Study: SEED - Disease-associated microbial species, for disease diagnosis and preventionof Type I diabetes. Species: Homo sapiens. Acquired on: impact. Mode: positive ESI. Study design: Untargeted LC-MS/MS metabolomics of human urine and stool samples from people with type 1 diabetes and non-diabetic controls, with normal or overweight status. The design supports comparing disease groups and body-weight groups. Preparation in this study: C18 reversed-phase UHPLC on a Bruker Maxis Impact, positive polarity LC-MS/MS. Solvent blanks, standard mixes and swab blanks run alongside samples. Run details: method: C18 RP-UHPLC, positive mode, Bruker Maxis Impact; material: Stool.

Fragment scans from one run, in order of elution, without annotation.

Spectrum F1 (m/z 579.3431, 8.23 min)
152.998	5;
162.982	10;
180.993	52;
191.017	3;
199.005	10;
216.994	7;
219.010	11;
235.006	36;
237.057	8;
244.990	19;
263.001	100;
264.004	11;
275.075	3;
281.012	4;
291.068	5;
293.120	3;
319.065	14;
375.129	5;
393.140	5;
449.202	6;
576.421	4;
577.427	4

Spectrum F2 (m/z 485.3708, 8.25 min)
443.322	2;
482.298	8;
482.360	3;
483.389	11;
485.369	100

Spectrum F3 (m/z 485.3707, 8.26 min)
79.057	1;
443.320	3;
483.309	3;
483.401	12;
485.370	100

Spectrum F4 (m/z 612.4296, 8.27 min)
215.133	1;
417.251	1;
561.250	1;
609.354	2;
609.422	9;
609.867	3;
609.925	7;
610.359	1;
610.427	4;
610.572	1;
612.430	100

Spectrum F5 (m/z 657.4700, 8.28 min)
338.117	2;
340.117	2;
653.954	3;
654.460	4;
655.039	2;
655.467	8;
657.471	100

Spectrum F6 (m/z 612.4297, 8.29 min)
117.093	1;
179.074	1;
259.042	1;
269.144	2;
275.035	1;
315.103	2;
317.181	1;
337.111	1;
389.183	1;
447.303	1;
487.184	1;
543.248	1;
561.253	1;
609.347	1;
609.424	5;
609.862	1;
609.927	3;
610.426	2;
612.430	100

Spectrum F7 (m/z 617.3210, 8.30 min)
179.072	9;
259.040	14;
269.140	18;
315.105	29;
331.104	7;
389.179	12;
393.980	10;
413.988	9;
415.984	8;
456.003	10;
476.005	8;
477.998	20;
540.019	60;
543.249	6;
558.024	15;
561.253	11;
613.440	20;
613.933	35;
614.446	56;
615.396	7;
615.457	26;
617.321	100

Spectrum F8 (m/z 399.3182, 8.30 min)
137.063	11;
149.063	5;
163.080	5;
215.026	5;
337.115	7;
397.302	25;
399.317	100

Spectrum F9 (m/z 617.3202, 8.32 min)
179.071	12;
259.041	9;
269.142	23;
275.034	8;
315.104	32;
331.101	6;
389.179	10;
393.980	7;
413.987	5;
415.980	6;
456.000	8;
476.004	12;
478.000	14;
540.017	45;
543.246	6;
558.028	15;
561.258	14;
613.433	13;
613.933	41;
614.443	49;
615.457	22;
617.321	100

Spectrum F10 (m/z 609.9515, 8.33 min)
117.094	78;
125.099	25;
157.106	25;
175.135	39;
177.126	26;
209.062	43;
215.133	95;
233.178	35;
283.272	36;
331.216	40;
337.114	50;
389.259	53;
417.248	28;
447.304	28;
505.348	41;
607.428	100;
608.426	76

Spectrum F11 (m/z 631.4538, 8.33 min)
175.138	2;
333.174	2;
335.230	2;
627.929	2;
628.460	9;
628.919	2;
629.471	32;
631.454	100

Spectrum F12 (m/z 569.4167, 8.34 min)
143.037	3;
158.966	2;
171.038	2;
226.957	5;
269.140	2;
390.863	2;
505.294	2;
545.377	2;
545.886	2;
565.903	2;
566.358	2;
566.407	6;
567.271	3;
567.341	4;
567.406	9;
569.415	100

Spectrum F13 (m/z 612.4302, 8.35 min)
117.093	1;
175.136	1;
269.142	1;
315.105	1;
389.179	1;
389.262	1;
447.303	1;
505.349	1;
609.346	1;
609.421	2;
609.863	1;
609.922	1;
610.379	1;
610.422	1;
612.429	100

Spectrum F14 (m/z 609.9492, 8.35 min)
117.095	76;
125.097	29;
157.106	62;
175.136	84;
180.993	33;
215.130	73;
255.157	27;
283.276	33;
331.215	27;
337.108	46;
389.260	75;
429.299	32;
447.306	74;
505.341	70;
563.387	56;
606.393	29;
606.915	44;
607.404	94;
607.442	89;
608.427	100

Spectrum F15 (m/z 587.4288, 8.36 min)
117.094	2;
171.030	2;
209.066	2;
261.141	2;
323.152	2;
337.111	2;
379.220	3;
397.227	4;
519.277	3;
558.029	3;
584.396	4;
584.431	4;
585.449	29;
587.424	100

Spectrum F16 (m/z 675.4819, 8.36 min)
337.113	48;
338.114	5;
365.143	100;
366.147	18;
671.958	4;
672.452	31;
672.953	23;
673.450	22;
673.505	34;
673.967	4;
675.481	70

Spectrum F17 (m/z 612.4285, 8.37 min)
117.093	1;
175.137	1;
269.141	1;
313.206	1;
315.103	1;
389.255	1;
447.304	1;
505.345	1;
563.386	1;
609.351	1;
609.423	1;
609.923	1;
610.351	1;
610.431	1;
612.429	100

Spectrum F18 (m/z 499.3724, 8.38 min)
158.968	3;
226.958	2;
483.356	2;
496.343	4;
496.426	2;
496.844	4;
497.394	11;
499.372	100

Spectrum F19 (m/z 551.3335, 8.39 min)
227.176	2;
337.121	2;
338.117	2;
359.230	1;
384.213	2;
421.199	2;
449.261	7;
450.266	3;
451.275	3;
477.257	8;
478.262	3;
493.249	2;
495.268	4;
496.279	1;
548.368	3;
549.313	14;
549.384	5;
551.331	100

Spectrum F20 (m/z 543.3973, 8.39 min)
251.059	2;
337.112	6;
510.352	2;
541.330	4;
541.421	21;
543.399	100

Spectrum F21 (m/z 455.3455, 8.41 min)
437.348	4;
452.333	9;
453.355	10;
455.344	100

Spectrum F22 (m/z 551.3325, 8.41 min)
97.068	1;
337.113	1;
384.214	1;
393.200	2;
421.188	2;
449.261	4;
450.268	2;
451.276	5;
477.258	9;
478.257	3;
493.250	2;
495.271	5;
548.371	2;
549.321	10;
549.393	3;
551.332	100

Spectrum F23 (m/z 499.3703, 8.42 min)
158.966	2;
365.146	2;
455.363	2;
497.332	4;
497.390	11;
499.372	100

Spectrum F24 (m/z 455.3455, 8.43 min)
437.351	5;
453.350	3;
453.808	2;
455.346	100

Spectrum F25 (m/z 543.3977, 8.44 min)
337.111	13;
397.297	3;
511.339	3;
540.308	3;
540.371	27;
540.869	13;
541.371	8;
541.420	31;
541.860	3;
543.399	100

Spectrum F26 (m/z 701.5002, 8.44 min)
226.956	2;
310.288	2;
337.111	2;
351.238	2;
365.141	5;
380.256	2;
438.299	2;
447.301	2;
467.319	2;
467.822	2;
496.342	1;
621.433	1;
698.435	2;
698.486	4;
698.964	1;
699.398	2;
699.477	5;
701.495	100

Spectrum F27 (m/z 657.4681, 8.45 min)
337.106	1;
338.113	1;
653.880	1;
654.453	2;
654.944	1;
655.465	3;
657.470	100

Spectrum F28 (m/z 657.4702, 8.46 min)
309.292	2;
611.413	1;
654.450	3;
655.434	4;
655.486	5;
655.936	2;
657.469	100

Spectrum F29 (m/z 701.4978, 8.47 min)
117.093	1;
226.959	1;
310.248	1;
310.291	1;
337.118	1;
365.144	3;
380.255	1;
409.276	3;
438.295	1;
438.799	1;
447.311	1;
496.351	1;
554.862	1;
697.971	1;
698.460	2;
699.466	4;
699.509	2;
699.893	1;
701.498	100

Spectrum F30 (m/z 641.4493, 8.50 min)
117.095	1;
233.178	1;
305.163	3;
325.210	2;
331.214	1;
337.110	1;
390.852	1;
503.327	1;
637.918	1;
638.434	2;
638.867	1;
638.950	1;
639.429	5;
641.450	100

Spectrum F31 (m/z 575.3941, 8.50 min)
101.061	3;
261.116	6;
267.129	3;
337.113	19;
365.144	4;
406.229	3;
572.367	3;
572.424	4;
572.563	4;
572.889	4;
573.330	4;
573.355	5;
573.403	9;
575.393	100

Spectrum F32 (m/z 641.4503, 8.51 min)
117.094	1;
157.125	1;
175.134	1;
305.163	3;
306.169	1;
313.207	1;
325.207	1;
337.110	1;
338.116	1;
389.253	1;
505.344	1;
638.439	2;
639.442	3;
641.450	100

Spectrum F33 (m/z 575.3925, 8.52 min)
119.089	3;
261.114	10;
337.109	16;
338.110	4;
365.147	6;
366.148	4;
406.225	9;
572.382	4;
572.426	4;
572.556	3;
572.886	3;
573.450	13;
575.393	100

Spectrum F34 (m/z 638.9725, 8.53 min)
117.093	55;
175.136	57;
233.178	48;
305.162	44;
313.212	25;
325.204	26;
337.110	32;
389.255	40;
447.306	32;
487.317	24;
505.352	42;
564.395	24;
621.434	35;
635.434	78;
635.495	48;
636.424	35;
636.499	32;
637.307	26;
637.363	31;
637.416	100

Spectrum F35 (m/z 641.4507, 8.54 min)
117.094	1;
175.137	1;
233.179	1;
305.163	1;
331.219	1;
389.257	1;
447.305	1;
563.387	1;
638.444	1;
639.449	2;
641.451	100

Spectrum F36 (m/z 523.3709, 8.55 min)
209.083	5;
210.091	3;
211.099	13;
267.124	5;
309.285	3;
313.279	8;
314.283	3;
520.347	3;
521.253	4;
521.357	73;
523.371	100

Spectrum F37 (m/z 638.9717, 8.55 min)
117.093	73;
157.104	49;
175.137	43;
233.183	19;
305.162	44;
313.203	31;
322.872	19;
337.111	27;
365.141	19;
389.262	44;
447.302	30;
505.344	56;
621.437	30;
635.431	32;
635.501	28;
636.448	29;
637.417	100

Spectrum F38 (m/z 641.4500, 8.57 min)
117.094	1;
175.137	1;
305.161	1;
389.264	1;
447.302	1;
505.350	1;
638.445	1;
639.459	1;
641.450	100

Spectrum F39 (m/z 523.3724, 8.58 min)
209.082	5;
211.098	7;
313.281	6;
314.284	2;
322.873	3;
521.269	3;
521.355	46;
523.372	100

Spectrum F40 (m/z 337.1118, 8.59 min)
335.191	11;
337.111	100

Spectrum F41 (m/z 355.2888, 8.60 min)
354.419	16;
355.221	5;
355.289	100;
355.423	7

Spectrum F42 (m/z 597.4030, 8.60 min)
87.047	2;
261.138	7;
428.235	2;
485.358	2;
574.404	5;
574.900	4;
575.400	2;
593.882	2;
594.372	4;
594.411	3;
595.399	6;
597.404	100

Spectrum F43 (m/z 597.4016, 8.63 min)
259.120	4;
261.137	20;
337.116	4;
486.361	5;
545.885	4;
574.405	6;
574.904	5;
575.405	5;
594.364	7;
594.897	3;
595.336	4;
595.405	11;
597.406	100

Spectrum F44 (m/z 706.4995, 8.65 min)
117.094	5;
175.137	8;
226.956	7;
337.108	6;
365.143	57;
366.144	12;
409.273	4;
467.321	5;
554.386	4;
644.021	4;
703.509	24;
704.399	4;
704.510	12;
704.639	4;
706.506	100

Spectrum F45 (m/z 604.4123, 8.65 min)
261.118	4;
263.143	3;
338.112	3;
365.144	11;
366.148	3;
479.263	5;
571.883	3;
601.445	20;
601.901	3;
602.385	3;
602.456	5;
604.411	100

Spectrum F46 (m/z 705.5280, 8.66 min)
158.968	6;
184.075	7;
226.955	8;
337.109	9;
362.937	4;
365.142	65;
366.149	13;
380.255	6;
467.322	5;
644.020	6;
702.489	14;
702.536	10;
703.513	25;
703.968	6;
705.525	100

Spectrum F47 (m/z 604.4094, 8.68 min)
101.062	5;
261.130	3;
365.144	8;
428.239	4;
473.307	2;
601.299	2;
601.446	16;
602.377	2;
602.436	7;
602.907	4;
604.412	100

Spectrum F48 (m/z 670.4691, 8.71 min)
117.096	1;
175.138	1;
186.126	1;
291.222	1;
389.262	1;
573.335	1;
666.943	1;
667.474	4;
667.524	3;
667.768	1;
667.897	1;
667.959	1;
668.407	1;
668.460	2;
668.531	2;
668.915	1;
670.471	100

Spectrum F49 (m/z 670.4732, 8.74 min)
117.093	2;
175.136	1;
186.129	1;
389.258	1;
447.304	1;
505.341	1;
563.391	1;
621.431	1;
667.429	1;
667.466	1;
667.517	1;
668.423	1;
668.458	1;
670.471	100

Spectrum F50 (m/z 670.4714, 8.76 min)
117.094	1;
175.136	1;
389.260	1;
505.346	1;
667.444	1;
670.472	100

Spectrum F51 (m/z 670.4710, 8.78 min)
117.093	1;
175.136	1;
389.258	1;
447.303	1;
505.344	1;
563.387	1;
667.460	1;
670.471	100

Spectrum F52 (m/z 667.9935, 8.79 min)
99.082	17;
117.093	100;
157.126	19;
175.135	50;
186.129	40;
233.179	29;
309.284	22;
311.300	17;
313.203	18;
389.260	56;
447.304	36;
505.341	57;
563.388	48;
621.425	24;
622.442	16;
664.481	35;
664.631	18;
664.952	17;
665.403	18;
665.447	40;
665.505	47;
666.445	32

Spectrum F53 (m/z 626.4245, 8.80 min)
87.047	2;
394.981	2;
413.976	2;
457.001	3;
478.003	2;
478.997	2;
540.015	3;
541.020	10;
542.016	2;
559.021	3;
603.420	5;
603.925	4;
622.041	4;
622.954	4;
623.044	100;
623.387	3;
623.436	4;
623.873	3;
623.931	3;
624.043	22;
624.434	3;
626.424	87

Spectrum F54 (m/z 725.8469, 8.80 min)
273.191	2;
313.208	2;
365.141	2;
365.354	2;
380.263	3;
409.272	3;
438.304	6;
467.314	2;
467.825	2;
505.351	4;
525.359	2;
525.854	2;
554.386	2;
603.416	2;
621.449	2;
670.973	2;
706.167	4;
706.502	4;
722.382	2;
722.988	3;
723.510	10;
725.847	100

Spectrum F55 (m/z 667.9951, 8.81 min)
99.083	35;
117.092	74;
157.106	38;
175.135	69;
186.128	53;
233.178	32;
311.298	35;
313.202	57;
331.211	39;
389.262	68;
390.266	27;
407.210	35;
429.292	35;
447.305	100;
505.342	70;
563.386	87;
621.428	49;
622.433	29;
664.478	61;
665.486	84;
666.420	26

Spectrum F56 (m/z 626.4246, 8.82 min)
322.875	2;
394.978	2;
416.979	2;
456.998	2;
479.004	3;
540.016	2;
541.020	11;
542.026	2;
559.032	4;
603.418	3;
603.926	5;
622.040	2;
622.939	2;
623.045	100;
623.370	3;
623.418	4;
623.936	3;
624.045	23;
624.376	3;
624.435	2;
624.590	3;
626.426	78

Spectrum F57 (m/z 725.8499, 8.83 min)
302.216	2;
365.146	2;
380.252	2;
389.254	3;
409.276	2;
438.295	4;
438.803	3;
447.306	4;
467.823	3;
468.333	3;
505.348	3;
563.381	3;
593.346	3;
622.344	2;
679.479	2;
706.164	3;
706.505	4;
706.845	3;
722.505	4;
723.401	3;
723.495	8;
725.848	100

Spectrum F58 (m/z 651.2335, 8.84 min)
337.045	2;
337.111	100;
338.115	20;
339.117	2;
648.440	11;
648.943	7;
649.444	5

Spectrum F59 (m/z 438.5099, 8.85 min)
436.331	4;
438.513	100

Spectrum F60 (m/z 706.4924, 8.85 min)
158.968	3;
184.078	3;
226.957	10;
365.144	39;
366.142	7;
389.257	5;
621.425	3;
669.468	3;
669.956	4;
670.470	59;
670.973	46;
671.473	17;
671.963	4;
702.534	3;
702.960	4;
703.397	4;
703.458	6;
703.546	20;
704.484	9;
704.534	7;
704.976	8;
706.493	100

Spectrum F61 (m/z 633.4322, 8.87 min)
101.062	6;
158.968	6;
226.957	16;
337.107	3;
380.834	3;
608.056	4;
608.731	4;
630.435	8;
630.926	9;
631.353	3;
631.433	35;
633.434	100

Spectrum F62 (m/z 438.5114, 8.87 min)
109.102	3;
121.099	3;
137.136	4;
149.098	7;
189.168	3;
233.192	3;
242.290	3;
269.231	4;
287.242	4;
288.252	4;
423.375	4;
436.403	3;
438.512	100

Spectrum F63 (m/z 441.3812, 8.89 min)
107.086	5;
109.103	3;
121.103	2;
123.119	3;
135.118	3;
149.098	7;
159.121	3;
175.115	3;
189.168	7;
215.183	3;
229.199	2;
233.197	3;
235.172	3;
240.922	4;
287.241	11;
288.246	3;
438.354	11;
438.512	100;
439.362	7;
439.515	55;
441.380	84
